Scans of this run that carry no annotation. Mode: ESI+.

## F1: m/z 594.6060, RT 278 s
strong (> 30 %): [133.0849 / 177.1117 / 89.0591 / 124.0806 / 166.0895 / 144.0755 / 102.0680]
medium (10–30 %): [146.0941 / 188.1036 / 199.1250 / 210.1159 / 221.1381 / 155.0975 / 232.1304 / 87.0441 / 190.1194 / 525.2899 / 73.0280]
weak (≤ 10 %): [393.2084 / 80.0552 / 349.1839 / 175.0957 / 287.1462 / 276.1562 / 168.1068 / 191.7678 / 569.3098 / 481.2632 / 265.1614 / 117.0933 / 199.0959 / 147.0966 / 179.1123 / 255.1439 / 120.0768 / 235.7924]

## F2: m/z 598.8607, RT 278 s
strong (> 30 %): [133.0854 / 177.1123 / 102.0665 / 89.0589 / 144.0773 / 124.0817]
medium (10–30 %): [146.0927 / 166.0910 / 155.0978 / 210.1156 / 188.1011 / 232.1288 / 254.1444 / 131.0689 / 80.0543]
weak (≤ 10 %): [221.1382 / 168.1087 / 175.0917 / 481.2536 / 73.0279 / 199.1239 / 221.1206 / 265.1631 / 73.0658 / 117.0890 / 87.0443 / 569.3170 / 305.1588 / 437.2393 / 276.1529 / 149.0849 / 298.1806 / 90.0622 / 190.1185 / 375.2057 / 538.2895]

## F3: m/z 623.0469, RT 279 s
strong (> 30 %): [540.0067 / 477.9888]
medium (10–30 %): [558.0170 / 455.9883 / 475.9919 / 393.9718 / 415.9727 / 541.0099 / 413.9763]
weak (≤ 10 %): [331.9530 / 144.0755 / 351.9602 / 289.9431 / 353.9581 / 89.0587 / 133.0864 / 177.1111 / 269.9354]

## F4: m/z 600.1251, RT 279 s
strong (> 30 %): [133.0857 / 177.1111 / 89.0594]
medium (10–30 %): [124.0804 / 102.0668 / 80.0537 / 144.0765 / 146.0925 / 155.0982 / 188.1033 / 166.0896 / 221.1395]
weak (≤ 10 %): [168.1054 / 232.1283 / 190.1206 / 134.0917 / 199.1239 / 131.0699 / 254.1380 / 87.0453 / 210.1172 / 178.1153 / 73.0278 / 113.0591 / 90.0622 / 142.0915 / 415.2480 / 331.1890 / 243.1519 / 598.5740 / 507.2791 / 117.0925 / 298.1657 / 311.1396 / 480.0171 / 253.1346]

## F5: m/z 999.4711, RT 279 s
strong (> 30 %): [791.3868 / 399.1662 / 792.3893]
medium (10–30 %): [967.4213 / 151.0750 / 315.1956 / 179.1036 / 297.1883 / 968.4202]
weak (≤ 10 %): [209.1162 / 163.1122 / 823.4075 / 400.1681 / 793.3900 / 375.2148 / 773.3789 / 824.4086 / 217.1230 / 137.0950 / 159.1162 / 175.1102 / 152.0775 / 107.0833 / 401.1749 / 237.1505 / 147.1138 / 191.1096 / 121.1044 / 231.1364 / 125.0944 / 164.1130 / 217.1535 / 123.0827 / 264.1488 / 794.3900 / 139.0774]

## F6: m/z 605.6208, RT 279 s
strong (> 30 %): [133.0851 / 89.0587 / 144.0762 / 177.1118 / 166.0896 / 221.1364]
medium (10–30 %): [188.1032 / 124.0812 / 102.0683 / 146.0950 / 254.1407 / 210.1137 / 134.0905 / 80.0536 / 168.1040 / 73.0282 / 155.0986]
weak (≤ 10 %): [232.1320 / 199.1224 / 265.1700 / 199.0939 / 131.0709 / 87.0449 / 117.0898 / 175.0943 / 525.2879 / 287.1488 / 178.1161 / 122.0627 / 419.2252 / 179.1310 / 463.2543 / 187.0915 / 266.1585 / 567.3131 / 298.1689]

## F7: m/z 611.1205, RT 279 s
strong (> 30 %): [133.0857 / 124.0805 / 89.0595 / 177.1112]
medium (10–30 %): [146.0929 / 102.0668 / 144.0763 / 155.0970 / 188.1017 / 221.1394]
weak (≤ 10 %): [166.0893 / 168.1052 / 87.0440 / 117.0914 / 80.0542 / 232.1272 / 210.1159 / 134.0900 / 90.0630 / 175.0948 / 73.0293 / 243.1528 / 199.1252 / 222.1401 / 178.1187 / 113.0588 / 437.2369 / 254.1450 / 393.2085 / 309.1919 / 131.0713 / 481.2641 / 193.1087 / 331.1700 / 67.0157 / 190.1211]

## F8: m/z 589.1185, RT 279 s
strong (> 30 %): [133.0849 / 89.0593 / 177.1111 / 102.0669 / 124.0793]
medium (10–30 %): [146.0939 / 87.0444 / 80.0557]
weak (≤ 10 %): [188.1047 / 168.1068 / 199.1240 / 221.1345 / 175.0937 / 166.0921 / 155.0977 / 232.1274 / 587.3350 / 135.0958 / 586.0505 / 344.1849 / 265.1598 / 243.1590 / 117.0929 / 236.1474 / 341.1172 / 365.0937]

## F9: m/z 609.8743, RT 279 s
strong (> 30 %): [133.0852 / 177.1118 / 89.0597 / 124.0811]
medium (10–30 %): [102.0671 / 166.0896 / 144.0755 / 146.0939 / 80.0540 / 87.0426]
weak (≤ 10 %): [155.0979 / 210.1173 / 199.1255 / 188.1013 / 73.0283 / 265.1638 / 221.1400 / 131.0707 / 178.1141 / 117.0909 / 221.1201 / 232.1287 / 175.0948 / 254.1402 / 90.0644 / 168.1072 / 159.1013 / 327.1939 / 309.1800 / 370.1444 / 164.0955 / 266.1691 / 219.1199 / 579.3185 / 371.2205 / 323.1505]

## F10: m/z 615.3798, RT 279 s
strong (> 30 %): [133.0849 / 89.0596 / 177.1125 / 124.0802 / 166.0891 / 102.0669 / 146.0931 / 144.0759]
medium (10–30 %): [155.0990 / 221.1361 / 254.1422 / 188.1020 / 232.1299 / 131.0677 / 73.0286 / 80.0543 / 210.1174 / 134.0908 / 235.7935 / 87.0432]
weak (≤ 10 %): [178.1167 / 168.1072 / 137.0626 / 613.3391 / 569.3036 / 305.1541 / 272.8241 / 157.0858 / 276.1504 / 190.1259 / 265.1644 / 525.2970 / 117.0909 / 326.2180 / 393.1914 / 179.1156]

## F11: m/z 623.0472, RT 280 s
strong (> 30 %): [540.0097 / 477.9940 / 558.0189]
medium (10–30 %): [133.0870 / 475.9988 / 89.0599 / 393.9743 / 455.9912 / 415.9765 / 541.0115 / 413.9803]
weak (≤ 10 %): [331.9560 / 177.1122 / 102.0676 / 351.9659 / 73.0298 / 457.9850 / 311.9476 / 353.9553 / 124.0807 / 289.9442 / 87.0442]

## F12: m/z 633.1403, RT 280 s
strong (> 30 %): [133.0863 / 177.1129 / 89.0596 / 102.0679 / 124.0806]
medium (10–30 %): [146.0948 / 166.0911 / 188.1037 / 221.1398 / 155.0985 / 210.1163 / 131.0705]
weak (≤ 10 %): [199.1260 / 87.0440 / 144.0782 / 134.0887 / 232.1318 / 90.0632 / 178.1147 / 254.1472 / 117.0902 / 168.1058 / 190.1196 / 191.7694 / 111.0732 / 161.1149 / 309.1916 / 276.1560 / 631.2847 / 175.0957 / 159.1027 / 193.1115 / 80.0552 / 222.1410 / 199.0940 / 263.1467]

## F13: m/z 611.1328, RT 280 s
strong (> 30 %): [133.0865 / 89.0600 / 177.1130 / 102.0682 / 221.1404 / 124.0810]
medium (10–30 %): [87.0446 / 73.0285 / 146.0944 / 188.1030 / 155.0996 / 144.0771 / 166.0907 / 199.1294 / 168.1106 / 265.1609]
weak (≤ 10 %): [178.1152 / 609.3410 / 210.1187 / 232.1319 / 175.0923 / 441.7621 / 199.1016 / 111.0723 / 159.1034 / 117.0920 / 122.0651 / 503.3094 / 254.1400 / 419.2291 / 223.1557 / 397.2365 / 190.1238 / 437.2400 / 222.1374 / 115.0754]

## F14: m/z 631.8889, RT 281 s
strong (> 30 %): [133.0860 / 177.1132 / 89.0597 / 124.0806 / 166.0910 / 102.0677 / 146.0940]
medium (10–30 %): [155.1006 / 221.1423 / 80.0545 / 168.1088 / 199.1250 / 144.0760 / 87.0442 / 188.1035]
weak (≤ 10 %): [232.1308 / 117.0901 / 190.1189 / 131.0714 / 178.1139 / 134.0907 / 73.0272 / 159.1008 / 283.1771 / 254.1431 / 309.1948 / 111.0724 / 265.1678 / 210.1150 / 191.7682 / 222.1415 / 449.2449 / 179.1247 / 375.1995 / 199.0927 / 212.1316]

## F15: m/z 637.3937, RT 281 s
strong (> 30 %): [133.0863 / 177.1123 / 89.0604 / 166.0907 / 144.0783]
medium (10–30 %): [124.0816 / 221.1404 / 102.0674 / 155.0999 / 188.1041 / 146.0927 / 254.1413 / 232.1297 / 87.0429 / 175.0977 / 199.1257 / 168.1079]
weak (≤ 10 %): [90.0623 / 117.0922 / 219.1212 / 265.1620 / 613.3449 / 80.0541 / 481.2805 / 191.7687 / 193.1095 / 169.1089 / 437.2369 / 298.1716 / 190.1232 / 435.2242 / 74.0310 / 349.1819 / 210.1187 / 143.0692 / 309.1894]

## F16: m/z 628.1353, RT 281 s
strong (> 30 %): [133.0863 / 89.0600 / 177.1135 / 144.0768 / 102.0674 / 166.0917]
medium (10–30 %): [124.0804 / 80.0545 / 131.0732 / 134.0882 / 221.1380 / 188.1028 / 199.1269 / 155.0964 / 191.7677 / 625.0407 / 210.1177 / 87.0435]
weak (≤ 10 %): [111.0735 / 73.0286 / 117.0912 / 146.0965 / 265.1636 / 309.1944 / 254.1526 / 232.1338 / 298.1686 / 625.6211 / 391.4808 / 190.1181 / 175.0941 / 349.1869 / 178.1175 / 219.1080 / 222.1395 / 614.3564]

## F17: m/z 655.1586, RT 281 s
strong (> 30 %): [133.0864 / 89.0601 / 177.1127 / 124.0811 / 102.0676]
medium (10–30 %): [146.0945 / 155.0996 / 144.0780 / 221.1385 / 166.0906 / 73.0296 / 254.1441 / 80.0554 / 188.1034 / 199.1255 / 87.0442 / 210.1173]
weak (≤ 10 %): [265.1664 / 131.0696 / 232.1284 / 168.1085 / 243.1502 / 175.0963 / 111.0729 / 178.1189 / 190.1200 / 353.2218 / 309.1921 / 117.0904 / 191.7691 / 113.0589 / 90.0624 / 134.0899 / 298.1730 / 164.1042 / 243.1272]

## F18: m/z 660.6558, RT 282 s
strong (> 30 %): [133.0870 / 89.0603 / 177.1130 / 166.0910 / 144.0772 / 124.0802 / 188.1047]
medium (10–30 %): [102.0671 / 221.1384 / 210.1172 / 199.1259 / 146.0949 / 254.1460 / 155.1001 / 437.2415 / 232.1305]
weak (≤ 10 %): [87.0431 / 134.0903 / 178.1162 / 175.0950 / 349.1863 / 265.1660 / 481.2689 / 117.0932 / 243.1533 / 353.2218 / 80.0556 / 309.1862 / 168.1110 / 657.3655 / 190.1213 / 393.2113 / 73.0292 / 193.1113 / 276.1540 / 161.1211]

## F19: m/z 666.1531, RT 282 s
strong (> 30 %): [133.0863 / 177.1130 / 89.0603 / 124.0811]
medium (10–30 %): [102.0682 / 221.1393 / 155.0995 / 146.0939 / 188.1050 / 144.0769 / 199.1261 / 166.0903 / 265.1646 / 243.1533]
weak (≤ 10 %): [210.1190 / 254.1445 / 117.0912 / 168.1056 / 131.0693 / 80.0549 / 232.1304 / 134.0909 / 87.0444 / 178.1148 / 175.0948 / 309.1902 / 235.7982 / 190.1196 / 161.1220 / 157.0854 / 353.2198 / 276.1550 / 91.0671 / 73.0289 / 113.0601 / 279.8161]

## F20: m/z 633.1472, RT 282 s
strong (> 30 %): [133.0861 / 89.0600 / 177.1130 / 124.0821 / 102.0672]
medium (10–30 %): [146.0938 / 144.0773 / 188.1017 / 221.1392 / 80.0549 / 155.1009 / 175.0988 / 168.1083 / 199.1276 / 134.0877 / 232.1306 / 265.1689]
weak (≤ 10 %): [87.0456 / 265.1471 / 111.0749 / 178.1209 / 166.0912 / 117.0906 / 327.2063 / 191.7680 / 464.2280 / 190.1260 / 547.3490 / 90.0635 / 176.0997 / 613.2687 / 181.0856 / 120.0787 / 219.1219 / 217.1064 / 558.3046]

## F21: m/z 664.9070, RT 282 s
strong (> 30 %): [133.0865 / 177.1125 / 89.0601 / 124.0814]
medium (10–30 %): [146.0945 / 155.0993 / 102.0677 / 221.1395 / 166.0897 / 199.1269 / 80.0554 / 210.1168 / 188.1033 / 168.1085 / 232.1315 / 144.0774]
weak (≤ 10 %): [134.0900 / 87.0447 / 243.1506 / 175.0978 / 265.1631 / 131.0699 / 276.1566 / 178.1168 / 254.1441 / 190.1224 / 113.0604 / 117.0901 / 73.0655 / 111.0736 / 201.1107 / 309.1939 / 236.1277 / 212.1323 / 437.2457 / 287.1779]

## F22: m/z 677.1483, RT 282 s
strong (> 30 %): [133.0860 / 177.1126 / 89.0601 / 124.0813]
medium (10–30 %): [102.0683 / 155.0996 / 146.0938 / 166.0903 / 221.1400 / 188.1044 / 232.1293 / 144.0777 / 210.1165 / 168.1067 / 199.1262 / 276.1571]
weak (≤ 10 %): [175.0967 / 131.0709 / 254.1446 / 265.1668 / 87.0434 / 178.1157 / 219.1250 / 222.1431 / 117.0913 / 191.7683 / 437.2379 / 134.0911 / 243.1521 / 309.1919 / 115.0751 / 193.1123 / 190.1197 / 393.2186 / 212.1330 / 80.0538]

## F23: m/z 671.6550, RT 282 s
strong (> 30 %): [133.0864 / 177.1128 / 89.0603]
medium (10–30 %): [188.1037 / 124.0810 / 144.0768 / 166.0905 / 102.0683 / 221.1396 / 146.0947 / 210.1196 / 87.0442 / 254.1426 / 155.0999 / 168.1081 / 199.1249 / 265.1654]
weak (≤ 10 %): [175.0965 / 232.1334 / 276.1570 / 191.7682 / 131.0704 / 178.1168 / 80.0543 / 190.1217 / 73.0291 / 219.1224 / 134.0920 / 309.1848 / 117.0912 / 201.1131 / 243.1499 / 111.0757 / 113.0586 / 569.3259 / 287.1797]

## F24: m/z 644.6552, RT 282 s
strong (> 30 %): [133.0866 / 177.1122 / 89.0602 / 124.0819 / 146.0950 / 102.0682]
medium (10–30 %): [221.1400 / 166.0902 / 155.0996 / 199.1270 / 232.1309 / 80.0548 / 144.0768 / 210.1198]
weak (≤ 10 %): [87.0458 / 254.1449 / 243.1470 / 265.1651 / 188.1035 / 117.0892 / 168.1079 / 437.2480 / 58.0418 / 137.0658 / 200.1331 / 131.0732 / 113.0625 / 235.7913 / 73.0293 / 134.0867 / 175.0980 / 190.1193 / 90.0623 / 569.2989 / 73.0646 / 347.1729]

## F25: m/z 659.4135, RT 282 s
strong (> 30 %): [133.0870 / 177.1126 / 89.0592 / 124.0811 / 146.0953 / 144.0772 / 155.0995]
medium (10–30 %): [102.0694 / 210.1175 / 254.1453 / 188.1046 / 134.0896 / 166.0909 / 221.1369 / 117.0914 / 178.1159]
weak (≤ 10 %): [87.0436 / 232.1263 / 235.7946 / 193.1120 / 131.0711 / 309.1880 / 157.0841 / 199.1226 / 168.1061 / 463.2550 / 525.2903 / 113.0605 / 80.0552 / 111.0711 / 243.1525 / 73.0281 / 159.1029 / 265.1519 / 73.0675 / 276.1531]

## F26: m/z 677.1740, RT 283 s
strong (> 30 %): [133.0855 / 177.1116 / 89.0596 / 102.0673 / 124.0804]
medium (10–30 %): [221.1370 / 146.0928 / 155.0981 / 166.0893 / 144.0768 / 199.1245 / 188.1027]
weak (≤ 10 %): [265.1631 / 73.0281 / 232.1290 / 168.1075 / 210.1175 / 117.0897 / 87.0438 / 254.1427 / 178.1145 / 131.0689 / 190.1219 / 113.0588 / 243.1517 / 175.0964 / 393.2096 / 111.0719 / 134.0894 / 437.2367 / 90.0646 / 80.0550 / 193.1104 / 309.1835 / 353.2178 / 371.2234]

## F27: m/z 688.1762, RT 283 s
strong (> 30 %): [133.0850 / 177.1115 / 89.0589 / 221.1375 / 124.0800]
medium (10–30 %): [146.0926 / 155.0985 / 166.0898 / 102.0672 / 199.1243 / 168.1076 / 188.1039 / 175.0947 / 117.0893 / 144.0767]
weak (≤ 10 %): [87.0441 / 131.0690 / 243.1512 / 80.0548 / 210.1161 / 265.1611 / 232.1298 / 254.1423 / 309.1883 / 134.0886 / 178.1145 / 219.1233 / 276.1526 / 279.8174 / 190.1174 / 657.3724 / 371.2216 / 161.1176 / 201.1111 / 157.0845 / 159.1023]

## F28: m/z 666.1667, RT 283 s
strong (> 30 %): [133.0851 / 177.1111 / 89.0590 / 124.0799 / 155.0986]
medium (10–30 %): [199.1243 / 102.0677 / 144.0750 / 87.0444 / 221.1367 / 146.0936 / 166.0882 / 265.1613 / 168.1049 / 210.1141]
weak (≤ 10 %): [175.0947 / 117.0908 / 188.1019 / 178.1160 / 80.0538 / 371.2271 / 134.0873 / 232.1274 / 254.1436 / 113.0593 / 131.0692 / 219.1181 / 147.0987 / 243.1531 / 90.0618 / 309.1920 / 283.1746 / 279.8412 / 420.2415 / 114.0606 / 159.1024]

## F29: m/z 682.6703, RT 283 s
strong (> 30 %): [133.0854 / 177.1118 / 89.0598 / 124.0794 / 146.0926]
medium (10–30 %): [221.1373 / 102.0665 / 188.1030 / 166.0896 / 210.1149 / 144.0773 / 155.0976 / 87.0440 / 232.1302 / 265.1618]
weak (≤ 10 %): [254.1433 / 117.0910 / 175.0944 / 199.1266 / 131.0699 / 481.2623 / 287.1707 / 161.1163 / 243.1532 / 298.1673 / 276.1601 / 80.0548 / 393.2061 / 134.0905 / 190.1179 / 157.0873 / 309.1837 / 331.1966 / 189.1031 / 168.1047 / 179.1263]

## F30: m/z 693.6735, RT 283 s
strong (> 30 %): [133.0849 / 177.1117 / 89.0592 / 188.1034 / 124.0806 / 144.0756 / 166.0898]
medium (10–30 %): [221.1371 / 210.1161 / 146.0931 / 254.1407 / 232.1282 / 155.0981 / 102.0678 / 168.1068 / 87.0436 / 199.1243 / 243.1509 / 175.0950]
weak (≤ 10 %): [235.7922 / 80.0539 / 178.1151 / 117.0899 / 134.0886 / 131.0730 / 353.2105 / 265.1592 / 276.1554 / 201.1094 / 309.1915 / 481.2636 / 349.1827 / 190.1210 / 135.0995 / 191.7716 / 393.2092]

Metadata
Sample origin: Homo sapiens
Mass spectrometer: maXis
Study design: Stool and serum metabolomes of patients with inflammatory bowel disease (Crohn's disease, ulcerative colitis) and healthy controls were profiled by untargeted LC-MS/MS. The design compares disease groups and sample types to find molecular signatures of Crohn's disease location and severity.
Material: feces
Clinical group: inflammatory bowel disease
Data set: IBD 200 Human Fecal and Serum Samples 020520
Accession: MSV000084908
